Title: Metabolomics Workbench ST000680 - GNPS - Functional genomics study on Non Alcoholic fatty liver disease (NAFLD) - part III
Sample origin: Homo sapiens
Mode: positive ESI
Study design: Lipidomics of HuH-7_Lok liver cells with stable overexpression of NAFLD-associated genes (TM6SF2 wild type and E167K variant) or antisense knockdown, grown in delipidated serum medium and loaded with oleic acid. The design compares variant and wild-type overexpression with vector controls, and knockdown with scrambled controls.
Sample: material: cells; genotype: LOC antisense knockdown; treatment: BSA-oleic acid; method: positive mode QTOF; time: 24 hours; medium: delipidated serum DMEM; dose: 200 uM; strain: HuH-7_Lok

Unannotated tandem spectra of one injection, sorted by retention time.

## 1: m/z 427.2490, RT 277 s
m/z = 59.0652; intensity = 1,
m/z = 88.1133; intensity = 2,
m/z = 101.0570; intensity = 3,
m/z = 105.0304; intensity = 3,
m/z = 149.0194; intensity = 1,
m/z = 164.9826; intensity = 12,
m/z = 179.0006; intensity = 18,
m/z = 185.1148; intensity = 2,
m/z = 185.1252; intensity = 1,
m/z = 194.9940; intensity = 1,
m/z = 205.0069; intensity = 2,
m/z = 237.1021; intensity = 2,
m/z = 247.0613; intensity = 5,
m/z = 261.0748; intensity = 5,
m/z = 329.1499; intensity = 1,
m/z = 383.1810; intensity = 1,
m/z = 410.3164; intensity = 6,
m/z = 427.2480; intensity = 100

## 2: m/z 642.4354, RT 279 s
m/z = 119.0870; intensity = 11,
m/z = 239.2384; intensity = 5,
m/z = 385.2829; intensity = 4,
m/z = 385.3012; intensity = 4,
m/z = 457.1240; intensity = 5,
m/z = 505.3401; intensity = 5,
m/z = 505.3635; intensity = 10,
m/z = 509.1842; intensity = 7,
m/z = 512.1969; intensity = 11,
m/z = 513.1901; intensity = 8,
m/z = 568.2756; intensity = 5,
m/z = 569.2476; intensity = 8,
m/z = 582.2756; intensity = 6,
m/z = 621.3038; intensity = 6,
m/z = 624.3158; intensity = 5,
m/z = 625.3220; intensity = 100,
m/z = 625.3867; intensity = 14,
m/z = 625.4157; intensity = 35

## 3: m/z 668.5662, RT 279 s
m/z = 133.0815; intensity = 2,
m/z = 369.3596; intensity = 1,
m/z = 371.2169; intensity = 2,
m/z = 510.1995; intensity = 3,
m/z = 511.1771; intensity = 1,
m/z = 511.2021; intensity = 2,
m/z = 511.3977; intensity = 2,
m/z = 566.2337; intensity = 2,
m/z = 567.2630; intensity = 4,
m/z = 622.3262; intensity = 5,
m/z = 623.3126; intensity = 56,
m/z = 623.3742; intensity = 1,
m/z = 627.3182; intensity = 94,
m/z = 643.2678; intensity = 3,
m/z = 643.3290; intensity = 1,
m/z = 645.3253; intensity = 9,
m/z = 666.4408; intensity = 1,
m/z = 668.5618; intensity = 100

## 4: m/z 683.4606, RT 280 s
m/z = 223.0566; intensity = 2,
m/z = 280.1218; intensity = 2,
m/z = 336.1842; intensity = 3,
m/z = 453.1191; intensity = 2,
m/z = 454.1153; intensity = 2,
m/z = 455.1302; intensity = 4,
m/z = 500.4415; intensity = 9,
m/z = 509.1815; intensity = 2,
m/z = 510.1870; intensity = 10,
m/z = 511.1904; intensity = 13,
m/z = 566.2504; intensity = 7,
m/z = 567.2525; intensity = 17,
m/z = 621.3160; intensity = 4,
m/z = 622.3083; intensity = 14,
m/z = 623.3143; intensity = 100,
m/z = 624.3318; intensity = 2,
m/z = 624.4327; intensity = 13,
m/z = 643.2836; intensity = 4

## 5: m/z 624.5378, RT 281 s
m/z = 223.0541; intensity = 12,
m/z = 224.0547; intensity = 11,
m/z = 225.0550; intensity = 9,
m/z = 272.2106; intensity = 8,
m/z = 274.2163; intensity = 6,
m/z = 280.1204; intensity = 10,
m/z = 281.1203; intensity = 11,
m/z = 336.1767; intensity = 8,
m/z = 337.1836; intensity = 12,
m/z = 338.1826; intensity = 7,
m/z = 455.1278; intensity = 16,
m/z = 456.1285; intensity = 22,
m/z = 510.1902; intensity = 14,
m/z = 511.1899; intensity = 51,
m/z = 512.1892; intensity = 75,
m/z = 567.2540; intensity = 27,
m/z = 568.2552; intensity = 71,
m/z = 624.5377; intensity = 100

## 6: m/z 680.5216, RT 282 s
m/z = 59.0634; intensity = 54,
m/z = 60.0664; intensity = 6,
m/z = 184.0728; intensity = 39,
m/z = 223.0537; intensity = 3,
m/z = 271.2039; intensity = 2,
m/z = 279.1136; intensity = 3,
m/z = 335.1747; intensity = 4,
m/z = 453.1223; intensity = 6,
m/z = 509.1836; intensity = 25,
m/z = 565.2443; intensity = 19,
m/z = 621.3101; intensity = 100,
m/z = 622.3118; intensity = 4,
m/z = 678.1931; intensity = 5,
m/z = 680.5190; intensity = 58

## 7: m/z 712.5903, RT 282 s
m/z = 88.1121; intensity = 3,
m/z = 89.1156; intensity = 2,
m/z = 141.1605; intensity = 2,
m/z = 184.0721; intensity = 3,
m/z = 221.1442; intensity = 3,
m/z = 273.2428; intensity = 2,
m/z = 360.1364; intensity = 1,
m/z = 361.3032; intensity = 2,
m/z = 365.2206; intensity = 1,
m/z = 523.4541; intensity = 2,
m/z = 537.3491; intensity = 2,
m/z = 571.4426; intensity = 1,
m/z = 571.4748; intensity = 4,
m/z = 622.3146; intensity = 1,
m/z = 644.2876; intensity = 1,
m/z = 694.3587; intensity = 4,
m/z = 710.2975; intensity = 1,
m/z = 712.5916; intensity = 100

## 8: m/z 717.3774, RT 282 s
m/z = 97.0766; intensity = 23,
m/z = 184.0737; intensity = 14,
m/z = 185.0773; intensity = 2,
m/z = 383.2620; intensity = 1,
m/z = 384.2311; intensity = 1,
m/z = 467.3682; intensity = 2,
m/z = 468.3923; intensity = 6,
m/z = 537.5143; intensity = 1,
m/z = 558.4706; intensity = 7,
m/z = 574.5028; intensity = 2,
m/z = 576.4589; intensity = 2,
m/z = 621.3214; intensity = 4,
m/z = 644.2769; intensity = 4,
m/z = 644.3055; intensity = 7,
m/z = 699.4530; intensity = 1,
m/z = 700.5135; intensity = 1,
m/z = 715.1017; intensity = 5,
m/z = 717.3817; intensity = 100

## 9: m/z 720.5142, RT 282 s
m/z = 83.0861; intensity = 3,
m/z = 99.0939; intensity = 3,
m/z = 100.1131; intensity = 21,
m/z = 125.0005; intensity = 3,
m/z = 184.0734; intensity = 100,
m/z = 185.0749; intensity = 7,
m/z = 464.3551; intensity = 3,
m/z = 579.4471; intensity = 5,
m/z = 579.4937; intensity = 3,
m/z = 605.5374; intensity = 2,
m/z = 605.5580; intensity = 6,
m/z = 621.3055; intensity = 20,
m/z = 660.2584; intensity = 3,
m/z = 702.5571; intensity = 9

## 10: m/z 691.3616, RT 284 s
m/z = 71.0627; intensity = 16,
m/z = 184.0736; intensity = 6,
m/z = 301.1438; intensity = 2,
m/z = 413.2647; intensity = 8,
m/z = 576.5024; intensity = 1,
m/z = 643.3080; intensity = 1,
m/z = 691.3607; intensity = 100

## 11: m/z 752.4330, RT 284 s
m/z = 86.0978; intensity = 1,
m/z = 115.0898; intensity = 1,
m/z = 115.1316; intensity = 1,
m/z = 132.1149; intensity = 2,
m/z = 132.1379; intensity = 44,
m/z = 184.0724; intensity = 9,
m/z = 185.0760; intensity = 2,
m/z = 478.3233; intensity = 1,
m/z = 569.5422; intensity = 1,
m/z = 611.4782; intensity = 2,
m/z = 621.2897; intensity = 1,
m/z = 621.3198; intensity = 2,
m/z = 699.5033; intensity = 1,
m/z = 734.5392; intensity = 3,
m/z = 748.5623; intensity = 2,
m/z = 750.0536; intensity = 1,
m/z = 750.1542; intensity = 1,
m/z = 752.4405; intensity = 100

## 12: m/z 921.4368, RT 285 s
m/z = 301.1408; intensity = 18,
m/z = 643.2906; intensity = 100,
m/z = 921.4424; intensity = 65

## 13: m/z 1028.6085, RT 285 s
m/z = 335.1834; intensity = 1,
m/z = 391.2849; intensity = 2,
m/z = 509.1858; intensity = 5,
m/z = 565.2487; intensity = 8,
m/z = 621.3107; intensity = 100,
m/z = 638.3359; intensity = 44,
m/z = 643.2858; intensity = 1,
m/z = 643.3077; intensity = 1,
m/z = 1028.6172; intensity = 19

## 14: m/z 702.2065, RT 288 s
m/z = 184.0729; intensity = 57,
m/z = 207.0311; intensity = 3,
m/z = 223.0643; intensity = 8,
m/z = 266.9974; intensity = 7,
m/z = 281.0511; intensity = 11,
m/z = 297.0835; intensity = 7,
m/z = 315.0939; intensity = 2,
m/z = 341.0190; intensity = 14,
m/z = 355.0692; intensity = 37,
m/z = 371.1016; intensity = 40,
m/z = 429.0901; intensity = 27,
m/z = 445.1174; intensity = 32,
m/z = 503.1118; intensity = 3,
m/z = 643.2894; intensity = 23,
m/z = 644.2964; intensity = 32,
m/z = 667.1722; intensity = 9,
m/z = 685.1818; intensity = 2,
m/z = 702.2129; intensity = 100

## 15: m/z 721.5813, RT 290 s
m/z = 100.1120; intensity = 1,
m/z = 101.1083; intensity = 10,
m/z = 184.0724; intensity = 24,
m/z = 185.0756; intensity = 2,
m/z = 301.1432; intensity = 1,
m/z = 441.3010; intensity = 1,
m/z = 442.3013; intensity = 2,
m/z = 443.3011; intensity = 1,
m/z = 466.3437; intensity = 1,
m/z = 467.3574; intensity = 3,
m/z = 536.4848; intensity = 1,
m/z = 538.4539; intensity = 3,
m/z = 547.4661; intensity = 1,
m/z = 549.4692; intensity = 1,
m/z = 662.4534; intensity = 3,
m/z = 703.4963; intensity = 1,
m/z = 703.5770; intensity = 3,
m/z = 721.5789; intensity = 100

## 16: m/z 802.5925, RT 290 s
m/z = 184.0730; intensity = 15,
m/z = 185.0760; intensity = 1,
m/z = 412.4182; intensity = 1,
m/z = 643.5258; intensity = 2,
m/z = 661.5407; intensity = 1,
m/z = 784.5826; intensity = 35,
m/z = 802.5912; intensity = 100

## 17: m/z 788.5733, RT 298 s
m/z = 184.0737; intensity = 8,
m/z = 219.1731; intensity = 1,
m/z = 311.2588; intensity = 5,
m/z = 334.1770; intensity = 2,
m/z = 335.2587; intensity = 3,
m/z = 337.2727; intensity = 12,
m/z = 339.2898; intensity = 6,
m/z = 352.1829; intensity = 2,
m/z = 363.2913; intensity = 6,
m/z = 552.3422; intensity = 2,
m/z = 570.3579; intensity = 1,
m/z = 603.5341; intensity = 1,
m/z = 647.5082; intensity = 2,
m/z = 730.5363; intensity = 1,
m/z = 753.5002; intensity = 3,
m/z = 770.5427; intensity = 18,
m/z = 771.5179; intensity = 9,
m/z = 788.5620; intensity = 100

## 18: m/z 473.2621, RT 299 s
m/z = 59.0629; intensity = 16,
m/z = 172.1157; intensity = 1,
m/z = 297.1400; intensity = 3,
m/z = 413.2358; intensity = 4,
m/z = 413.2673; intensity = 19,
m/z = 414.2669; intensity = 5,
m/z = 417.1570; intensity = 3,
m/z = 417.1762; intensity = 6,
m/z = 473.2630; intensity = 100

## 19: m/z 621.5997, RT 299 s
m/z = 215.1361; intensity = 2,
m/z = 223.0516; intensity = 7,
m/z = 241.1869; intensity = 1,
m/z = 245.0031; intensity = 1,
m/z = 268.2654; intensity = 3,
m/z = 271.2076; intensity = 6,
m/z = 279.1127; intensity = 8,
m/z = 297.1245; intensity = 2,
m/z = 335.1876; intensity = 3,
m/z = 377.0969; intensity = 2,
m/z = 397.0598; intensity = 3,
m/z = 433.1602; intensity = 2,
m/z = 453.1151; intensity = 7,
m/z = 453.1383; intensity = 2,
m/z = 509.1831; intensity = 38,
m/z = 526.2191; intensity = 3,
m/z = 565.2437; intensity = 24,
m/z = 621.6006; intensity = 100

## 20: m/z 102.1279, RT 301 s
m/z = 53.0073; intensity = 1,
m/z = 57.0725; intensity = 2,
m/z = 58.0689; intensity = 2,
m/z = 60.0481; intensity = 55,
m/z = 60.0840; intensity = 25,
m/z = 61.0710; intensity = 1,
m/z = 74.0969; intensity = 1,
m/z = 84.0807; intensity = 2,
m/z = 102.1295; intensity = 100

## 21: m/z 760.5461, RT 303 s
m/z = 184.0730; intensity = 59,
m/z = 339.2840; intensity = 2,
m/z = 575.4976; intensity = 3,
m/z = 577.4772; intensity = 2,
m/z = 601.5193; intensity = 63,
m/z = 619.4683; intensity = 3,
m/z = 619.4926; intensity = 3,
m/z = 619.5200; intensity = 11,
m/z = 697.5215; intensity = 2,
m/z = 700.5309; intensity = 3,
m/z = 701.4391; intensity = 3,
m/z = 702.5036; intensity = 92,
m/z = 742.5350; intensity = 100,
m/z = 758.1406; intensity = 2

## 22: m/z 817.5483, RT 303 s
m/z = 163.1101; intensity = 4,
m/z = 184.0737; intensity = 3,
m/z = 219.1724; intensity = 14,
m/z = 346.1698; intensity = 1,
m/z = 364.1886; intensity = 4,
m/z = 470.2252; intensity = 9,
m/z = 505.2366; intensity = 1,
m/z = 526.2892; intensity = 9,
m/z = 576.2682; intensity = 2,
m/z = 632.3325; intensity = 10,
m/z = 688.3927; intensity = 41,
m/z = 697.5372; intensity = 1,
m/z = 744.4558; intensity = 23,
m/z = 757.5395; intensity = 1,
m/z = 783.5755; intensity = 2,
m/z = 799.5557; intensity = 2,
m/z = 800.5183; intensity = 8,
m/z = 817.5461; intensity = 100

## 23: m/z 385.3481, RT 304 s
m/z = 59.0627; intensity = 5,
m/z = 67.0577; intensity = 4,
m/z = 81.0708; intensity = 5,
m/z = 105.0680; intensity = 5,
m/z = 119.0872; intensity = 3,
m/z = 173.1353; intensity = 3,
m/z = 199.1419; intensity = 3,
m/z = 237.0004; intensity = 3,
m/z = 257.2152; intensity = 4,
m/z = 273.2556; intensity = 4,
m/z = 355.7404; intensity = 8,
m/z = 364.7425; intensity = 5,
m/z = 367.2271; intensity = 4,
m/z = 367.3424; intensity = 29,
m/z = 368.2028; intensity = 3,
m/z = 368.2651; intensity = 3,
m/z = 368.3653; intensity = 9,
m/z = 385.3454; intensity = 100

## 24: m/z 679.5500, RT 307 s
m/z = 59.0628; intensity = 3,
m/z = 124.9989; intensity = 3,
m/z = 184.0726; intensity = 100,
m/z = 185.0753; intensity = 20,
m/z = 186.0778; intensity = 4,
m/z = 677.3564; intensity = 2

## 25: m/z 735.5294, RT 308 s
m/z = 184.0737; intensity = 15,
m/z = 185.0776; intensity = 6,
m/z = 340.2959; intensity = 2,
m/z = 514.4617; intensity = 2,
m/z = 549.5018; intensity = 8,
m/z = 550.4888; intensity = 36,
m/z = 576.5015; intensity = 8,
m/z = 576.5306; intensity = 2,
m/z = 594.5293; intensity = 2,
m/z = 638.4520; intensity = 7,
m/z = 676.4791; intensity = 3,
m/z = 676.5054; intensity = 3,
m/z = 676.5602; intensity = 4,
m/z = 677.5472; intensity = 48,
m/z = 697.5089; intensity = 3,
m/z = 705.5162; intensity = 7,
m/z = 717.5217; intensity = 7,
m/z = 735.5377; intensity = 100

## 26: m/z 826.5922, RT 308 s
m/z = 184.0719; intensity = 14,
m/z = 339.2886; intensity = 1,
m/z = 361.2765; intensity = 1,
m/z = 385.2646; intensity = 1,
m/z = 391.2782; intensity = 1,
m/z = 504.3270; intensity = 1,
m/z = 549.4928; intensity = 4,
m/z = 643.5294; intensity = 1,
m/z = 766.4691; intensity = 1,
m/z = 767.4843; intensity = 1,
m/z = 808.5828; intensity = 57,
m/z = 809.5223; intensity = 1,
m/z = 823.9412; intensity = 1,
m/z = 826.5879; intensity = 100

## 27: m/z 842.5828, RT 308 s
m/z = 184.0721; intensity = 15,
m/z = 339.2866; intensity = 1,
m/z = 340.2910; intensity = 3,
m/z = 341.2960; intensity = 4,
m/z = 342.2935; intensity = 1,
m/z = 386.2832; intensity = 1,
m/z = 387.2784; intensity = 2,
m/z = 388.2914; intensity = 1,
m/z = 700.4584; intensity = 1,
m/z = 784.5375; intensity = 1,
m/z = 784.5984; intensity = 2,
m/z = 806.5455; intensity = 1,
m/z = 808.5774; intensity = 10,
m/z = 824.5791; intensity = 25,
m/z = 825.5366; intensity = 3,
m/z = 825.5856; intensity = 2,
m/z = 839.8818; intensity = 1,
m/z = 842.5886; intensity = 100

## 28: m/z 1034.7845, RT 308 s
m/z = 413.2559; intensity = 1,
m/z = 638.4435; intensity = 4,
m/z = 638.4739; intensity = 5,
m/z = 644.2979; intensity = 16,
m/z = 678.4886; intensity = 7,
m/z = 697.5207; intensity = 100,
m/z = 698.5165; intensity = 2,
m/z = 698.5370; intensity = 5,
m/z = 1016.6351; intensity = 7,
m/z = 1034.7766; intensity = 75

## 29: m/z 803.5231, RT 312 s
m/z = 184.0726; intensity = 61,
m/z = 185.0762; intensity = 11,
m/z = 311.2364; intensity = 4,
m/z = 339.2902; intensity = 94,
m/z = 385.2725; intensity = 34,
m/z = 413.2676; intensity = 100,
m/z = 644.5267; intensity = 7,
m/z = 785.5193; intensity = 35,
m/z = 785.5870; intensity = 63,
m/z = 786.5384; intensity = 5

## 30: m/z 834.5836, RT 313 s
m/z = 184.0721; intensity = 8,
m/z = 236.2366; intensity = 2,
m/z = 492.4757; intensity = 8,
m/z = 510.4852; intensity = 1,
m/z = 522.3477; intensity = 2,
m/z = 776.5781; intensity = 100,
m/z = 816.5853; intensity = 10
